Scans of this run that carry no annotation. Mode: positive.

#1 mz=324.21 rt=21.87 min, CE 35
#m/z	intensité
212.14	28
268.25	1000

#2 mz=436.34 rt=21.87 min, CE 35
#m/z	intensité
148.99	172
260.57	125
374.13	65
391.08	1000

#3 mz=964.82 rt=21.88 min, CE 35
#m/z	intensité
311.00	1000
882.60	880

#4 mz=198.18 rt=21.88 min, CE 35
#m/z	intensité
68.88	198
71.82	259
80.99	193
83.02	525
96.91	1000
106.99	308
114.11	150
121.09	261
127.83	167
135.24	108
139.09	126
157.06	218
170.17	103
179.97	420

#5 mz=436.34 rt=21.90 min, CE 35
#m/z	intensité
279.17	52
389.75	54
391.15	1000
419.13	90

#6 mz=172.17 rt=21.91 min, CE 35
#m/z	intensité
112.13	76
125.71	120
129.15	205
130.86	1000
141.95	97
153.42	137

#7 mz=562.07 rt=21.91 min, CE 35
#m/z	intensité
268.55	330
414.01	249
520.46	1000

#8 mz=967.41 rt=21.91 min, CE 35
#m/z	intensité
793.43	600
912.63	1000

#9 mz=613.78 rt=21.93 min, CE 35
#m/z	intensité
268.42	425
397.17	779
613.74	1000

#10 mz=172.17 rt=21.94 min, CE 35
#m/z	intensité
73.06	229
125.73	113
130.96	1000
155.14	171

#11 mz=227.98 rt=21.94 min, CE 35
#m/z	intensité
95.99	47
155.09	178
186.95	1000
207.49	36

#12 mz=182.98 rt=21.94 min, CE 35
#m/z	intensité
127.01	10
139.04	50
141.92	1000
161.76	22

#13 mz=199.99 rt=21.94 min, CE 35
#m/z	intensité
97.80	171
113.80	186
158.96	1000
182.07	61

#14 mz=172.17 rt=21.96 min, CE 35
#m/z	intensité
130.93	1000
153.86	521
162.87	570

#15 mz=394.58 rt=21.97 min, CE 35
#m/z	intensité
248.03	763
270.29	1000
282.30	405
339.10	971
376.95	552

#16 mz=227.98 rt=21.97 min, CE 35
#m/z	intensité
71.10	15
186.86	1000
201.19	20
204.52	62
210.07	100

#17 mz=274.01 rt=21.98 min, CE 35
#m/z	intensité
161.11	471
163.08	250
204.60	315
232.79	922
256.17	1000
270.76	120

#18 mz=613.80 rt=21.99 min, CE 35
#m/z	intensité
455.23	890
597.13	1000

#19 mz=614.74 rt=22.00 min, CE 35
#m/z	intensité
569.12	1000
594.93	509
596.85	570

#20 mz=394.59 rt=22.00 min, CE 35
#m/z	intensité
157.40	500
280.26	588
322.39	818
349.03	1000
376.41	684
377.12	833

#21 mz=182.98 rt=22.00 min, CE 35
#m/z	intensité
141.83	1000
147.15	11
165.00	31

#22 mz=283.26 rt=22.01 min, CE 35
#m/z	intensité
83.04	77
95.05	47
107.12	52
114.73	73
123.15	81
133.19	150
135.38	61
149.14	96
163.13	60
177.09	514
241.73	266
247.34	405
255.44	189
265.17	1000

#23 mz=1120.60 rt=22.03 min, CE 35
#m/z	intensité
989.96	1000
1089.86	540
1117.28	515

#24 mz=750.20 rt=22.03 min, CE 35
#m/z	intensité
300.62	1000

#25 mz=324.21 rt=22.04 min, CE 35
#m/z	intensité
193.07	15
211.99	32
268.12	293
269.11	1000
280.05	24
281.27	20
307.49	15

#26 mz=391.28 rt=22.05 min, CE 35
#m/z	intensité
149.83	407
261.37	101
278.66	423
315.96	252
319.43	1000

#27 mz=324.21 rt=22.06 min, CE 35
#m/z	intensité
183.16	45
212.23	11
213.04	14
268.19	335
269.15	1000
273.89	12
279.03	21
280.25	64
309.51	41

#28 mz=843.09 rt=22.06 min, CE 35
#m/z	intensité
622.41	342
796.76	242
799.37	1000

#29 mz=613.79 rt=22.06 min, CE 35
#m/z	intensité
455.41	1000

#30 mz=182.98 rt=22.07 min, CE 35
#m/z	intensité
141.85	1000
142.47	13
164.97	15

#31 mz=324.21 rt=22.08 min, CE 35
#m/z	intensité
268.52	279
269.21	1000
270.11	96
306.81	24

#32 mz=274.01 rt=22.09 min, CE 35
#m/z	intensité
214.93	142
233.03	1000
255.93	69

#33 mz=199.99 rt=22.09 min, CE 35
#m/z	intensité
82.70	112
96.87	20
158.94	1000

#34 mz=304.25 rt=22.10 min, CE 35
#m/z	intensité
110.96	214
263.04	1000
263.93	209
269.18	863
281.72	178
286.76	716

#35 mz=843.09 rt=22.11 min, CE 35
#m/z	intensité
436.21	765
665.74	1000

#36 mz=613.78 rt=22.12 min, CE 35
#m/z	intensité
396.09	572
585.95	938
596.91	1000

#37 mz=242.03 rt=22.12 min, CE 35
#m/z	intensité
182.05	82
200.85	1000
223.87	61

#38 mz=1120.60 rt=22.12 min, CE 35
#m/z	intensité
580.98	1000
653.92	174
879.99	335
1102.04	735

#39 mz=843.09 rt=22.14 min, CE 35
#m/z	intensité
289.26	1000

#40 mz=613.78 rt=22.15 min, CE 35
#m/z	intensité
196.55	1000
406.03	938

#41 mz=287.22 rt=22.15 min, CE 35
#m/z	intensité
225.04	332
241.10	1000

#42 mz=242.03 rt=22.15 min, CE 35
#m/z	intensité
200.94	1000
205.35	179
207.08	72
224.68	104

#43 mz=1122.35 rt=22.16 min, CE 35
#m/z	intensité
405.17	184
425.16	90
878.00	771
890.19	352
990.27	1000
1009.28	264
1119.53	117

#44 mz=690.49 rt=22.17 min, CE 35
#m/z	intensité
504.50	1000

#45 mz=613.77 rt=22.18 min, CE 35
#m/z	intensité
417.37	794
542.90	1000

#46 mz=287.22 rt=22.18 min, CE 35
#m/z	intensité
155.79	275
163.16	252
179.19	197
210.97	480
224.98	395
245.74	1000
263.39	258
269.32	185
270.76	316

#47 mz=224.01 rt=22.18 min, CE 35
#m/z	intensité
74.06	546
178.15	379
182.91	1000
207.42	465
208.31	323

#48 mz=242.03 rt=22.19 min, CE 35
#m/z	intensité
165.38	138
200.90	1000
210.12	407
218.90	147
223.22	129
224.00	80

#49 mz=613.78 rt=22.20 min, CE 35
#m/z	intensité
590.63	483
596.23	1000

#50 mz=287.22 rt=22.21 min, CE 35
#m/z	intensité
133.14	338
199.09	481
222.98	286
225.34	319
241.37	365
269.27	1000

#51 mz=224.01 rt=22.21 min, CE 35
#m/z	intensité
182.99	1000
207.26	168

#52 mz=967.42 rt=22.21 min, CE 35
#m/z	intensité
604.14	1000

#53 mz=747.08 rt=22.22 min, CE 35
#m/z	intensité
711.08	1000

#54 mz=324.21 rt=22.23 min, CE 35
#m/z	intensité
212.15	30
268.13	1000
268.80	23

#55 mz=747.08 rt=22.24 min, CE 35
#m/z	intensité
296.28	413
437.83	1000
729.04	227

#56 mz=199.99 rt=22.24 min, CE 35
#m/z	intensité
69.93	100
158.89	1000

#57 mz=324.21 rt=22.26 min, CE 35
#m/z	intensité
212.06	56
240.33	14
268.21	1000
308.28	12

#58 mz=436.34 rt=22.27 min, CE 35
#m/z	intensité
391.01	1000
391.78	31
396.17	14

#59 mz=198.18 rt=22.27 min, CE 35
#m/z	intensité
80.93	361
82.94	1000
95.04	356
97.03	490
107.09	986
113.88	425
121.14	888
128.08	669
134.98	591
141.94	364
155.87	561
156.98	877
180.39	428
198.05	447

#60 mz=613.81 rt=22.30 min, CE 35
#m/z	intensité
198.71	736
279.97	213
473.30	839
560.81	968
613.95	1000

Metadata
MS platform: LTQ-FT (Thermo Fisher Scientific)
Run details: a blank or control run
Data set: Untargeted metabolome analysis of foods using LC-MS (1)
